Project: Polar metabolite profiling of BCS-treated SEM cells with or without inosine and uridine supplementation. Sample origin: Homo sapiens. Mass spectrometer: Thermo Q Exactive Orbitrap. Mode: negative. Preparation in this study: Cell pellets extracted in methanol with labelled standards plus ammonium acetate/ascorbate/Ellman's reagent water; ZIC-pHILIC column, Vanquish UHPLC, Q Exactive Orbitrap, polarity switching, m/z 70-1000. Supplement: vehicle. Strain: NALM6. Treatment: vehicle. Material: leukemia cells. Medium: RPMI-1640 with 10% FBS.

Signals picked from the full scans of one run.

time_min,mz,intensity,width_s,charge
3.90,350.975,1.6e8,103,-
3.90,197.987,1.5e8,108,-
3.90,275.979,6.4e7,100,-
3.90,273.976,6.3e7,101,-
3.90,200.018,2.6e7,100,-
3.90,140.983,2.2e7,74,1
3.90,205.975,3.2e6,54,-
3.90,121.001,3.1e6,43,-
3.90,259.963,2.1e6,33,-
3.92,152.990,2.3e8,106,-
3.92,172.024,1.2e7,94,-
3.92,230.982,9.2e6,90,-
3.92,215.995,6.9e6,91,-
3.92,94.996,5.9e6,18,-
3.92,212.985,4.7e6,74,-
3.92,394.923,3.0e6,37,-
3.92,241.974,2.3e6,54,-
3.94,242.982,1.8e7,100,-
3.94,245.982,1.2e7,94,-
3.94,155.994,1.1e7,8,-
3.94,277.975,8.4e6,94,-
3.94,135.988,8.1e6,102,-
3.94,175.011,6.2e6,55,-
3.94,138.969,2.5e6,8,-
3.96,229.987,2.7e8,100,1
3.96,134.008,3.5e6,40,-
3.96,176.985,2.3e6,38,-
3.96,218.991,2.0e6,21,-
3.98,153.994,1.5e7,55,-
3.98,106.997,4.5e6,8,-
3.98,197.007,2.7e6,22,-
4.00,169.993,1.4e8,102,-
4.00,110.992,5.4e7,10,-
4.00,232.974,2.7e7,98,-
4.00,205.987,2.1e7,101,-
4.00,258.093,8.1e6,47,-
4.00,198.003,3.8e6,40,-
4.00,228.009,2.3e6,90,-
4.02,87.885,2.4e7,8,-
4.02,258.008,4.5e6,5,-
4.02,214.988,4.4e6,59,-
4.04,107.992,7.8e6,68,-
4.04,395.174,5.4e6,40,-
4.04,243.985,2.7e6,67,-
4.06,139.024,2.6e6,21,-
4.06,164.019,2.1e6,28,-
4.08,171.989,8.0e6,101,-
4.08,87.997,7.5e6,39,-
4.08,395.007,3.9e6,40,-
4.08,164.990,3.6e6,91,-
4.10,259.970,4.7e6,100,-
4.10,278.983,3.2e6,30,-
4.10,261.990,3.2e6,37,-
4.10,188.985,2.8e6,74,-
4.11,226.009,5.1e6,71,-
4.11,232.986,3.7e6,63,-
4.11,235.978,2.7e6,85,-
4.11,170.993,2.0e6,33,-
4.13,153.990,3.2e6,22,-
4.15,233.982,2.0e7,98,-
4.15,153.994,1.4e7,31,-
4.15,274.980,9.7e6,101,-
4.15,244.974,8.8e6,100,-
4.15,257.963,8.6e6,99,-
4.17,111.996,4.1e6,43,-
4.19,138.990,7.1e6,14,-
4.19,256.974,6.0e6,31,-
4.19,261.996,5.4e6,76,-
4.19,167.989,1.8e6,49,-
4.21,257.993,1.9e7,97,-
4.21,394.987,1.5e7,82,-
4.23,106.997,5.9e6,9,-
4.25,87.885,2.8e7,16,-
4.25,87.884,8.9e6,8,-
4.25,94.996,5.1e6,21,-
4.25,154.995,2.2e6,25,-
4.25,262.983,1.9e6,8,-
4.25,139.031,1.8e6,29,-
4.27,196.980,3.2e7,98,-
4.27,139.991,2.8e7,67,-
4.27,199.011,1.9e7,98,-
4.27,257.868,7.3e6,8,-
4.27,171.016,6.2e6,93,-
4.27,261.974,4.6e6,74,-
4.27,258.999,3.0e6,35,-
4.29,174.985,2.7e7,92,2
4.29,189.993,3.5e6,68,-
4.29,352.981,3.1e6,59,-
4.31,394.750,5.5e6,10,-
4.31,353.974,2.8e6,86,-
4.33,395.179,5.3e6,33,-
4.33,234.970,3.2e6,55,-
4.33,173.008,2.5e6,75,-
4.35,397.963,4.1e7,100,-
4.35,260.992,3.2e7,94,-
4.35,261.980,2.8e7,100,-
4.35,257.995,2.3e7,98,-
4.35,394.992,2.0e7,97,1
4.35,151.982,9.9e6,8,-
4.35,308.990,8.2e6,94,-
4.35,106.997,5.4e6,5,-
4.35,197.481,5.3e6,18,-
4.35,138.993,3.8e6,28,-
4.36,303.974,5.0e7,100,-
4.36,398.956,6.5e6,71,-
4.36,277.995,4.2e6,33,-
4.36,175.983,3.8e6,32,-
4.36,124.988,3.6e6,83,-
4.36,184.024,3.0e6,81,-
4.36,200.014,3.0e6,16,-
4.36,176.985,2.0e6,29,-
4.38,214.996,3.1e6,59,-
4.38,207.983,2.8e6,79,-
4.38,307.000,2.7e6,40,-
4.38,233.977,2.2e6,32,-
4.40,87.885,3.4e7,16,-
4.40,138.021,2.6e7,102,-
4.40,794.938,1.7e7,63,1
4.40,301.011,6.6e6,83,-
4.40,185.970,5.7e6,100,-
4.40,228.997,3.4e6,90,-
4.40,200.984,2.0e6,53,-
4.42,304.978,7.9e6,95,1
4.42,123.996,5.8e6,28,-
4.42,94.996,5.5e6,8,-
4.42,258.008,4.2e6,8,-
4.42,395.015,3.9e6,8,-
4.42,154.998,2.9e6,68,-
4.42,261.989,2.8e6,10,-
4.42,427.940,1.8e6,13,-
4.44,139.991,2.7e7,10,-
4.44,257.970,1.8e7,100,-
4.44,177.980,5.2e6,56,-
4.44,394.761,5.1e6,36,-
4.44,138.970,1.9e6,36,-
4.46,124.000,7.5e6,33,-
4.46,262.983,2.1e6,12,-
4.48,123.988,3.5e6,20,-
4.48,152.985,3.1e6,31,-
4.50,309.985,8.3e6,75,-
4.50,204.979,7.6e6,95,-
4.50,108.004,2.4e6,39,-
4.50,273.969,2.2e6,28,-
4.50,178.988,1.9e6,22,-
4.52,395.000,8.5e6,92,-
4.52,398.967,5.7e6,23,-
4.52,321.985,4.6e6,47,-
4.54,306.985,5.8e8,98,1
4.54,153.998,3.0e8,98,-
4.54,201.002,5.5e6,87,-
4.54,106.997,4.0e6,9,-
4.56,394.965,3.0e9,100,1
4.56,790.941,7.3e8,69,1
4.56,276.988,2.9e7,76,-
4.56,87.997,1.1e7,38,-
4.56,216.979,9.0e6,91,-
4.56,88.107,4.0e6,55,-
4.56,395.168,3.8e6,28,-
4.56,260.969,2.6e6,22,-
4.58,225.997,4.5e6,69,-
4.58,88.106,2.5e6,93,-
4.58,88.108,2.3e6,54,-
4.59,87.885,3.2e7,8,-
4.59,155.001,2.1e7,92,-
4.59,394.938,2.1e7,92,-
4.59,155.994,1.5e7,49,-
4.59,98.743,6.4e6,95,-
4.59,262.988,4.3e6,30,-
4.59,394.923,3.8e6,25,-
4.59,307.002,3.6e6,14,-
4.59,278.983,2.9e6,17,-
4.59,199.992,1.8e6,10,-
4.61,394.944,1.9e7,66,-
4.61,154.986,1.2e7,51,-
4.61,138.981,2.4e6,17,-
4.63,153.994,1.3e7,9,-
4.63,203.995,9.1e6,99,-
4.63,258.089,5.4e6,28,-
4.63,212.018,3.2e6,86,-
4.65,94.996,5.1e6,14,-
4.65,173.008,2.4e6,20,-
4.67,139.991,2.8e7,24,-
4.67,351.979,2.5e7,104,-
4.67,198.991,1.3e7,102,-
4.67,124.000,5.6e6,16,-
4.67,106.997,5.5e6,8,-
4.67,258.004,4.9e6,18,-
4.67,112.988,4.5e6,93,-
4.67,790.865,4.4e6,9,-
4.67,197.978,3.9e6,10,-
4.67,257.955,3.8e6,9,-
4.67,168.047,3.2e6,49,-
4.67,394.915,3.2e6,9,-
4.67,153.990,2.8e6,13,-
4.67,259.963,2.4e6,12,-
4.67,215.988,2.1e6,29,-
4.69,122.992,5.7e7,30,-
4.69,110.992,5.2e7,10,-
4.69,153.994,1.3e7,14,-
4.69,217.987,1.2e7,98,-
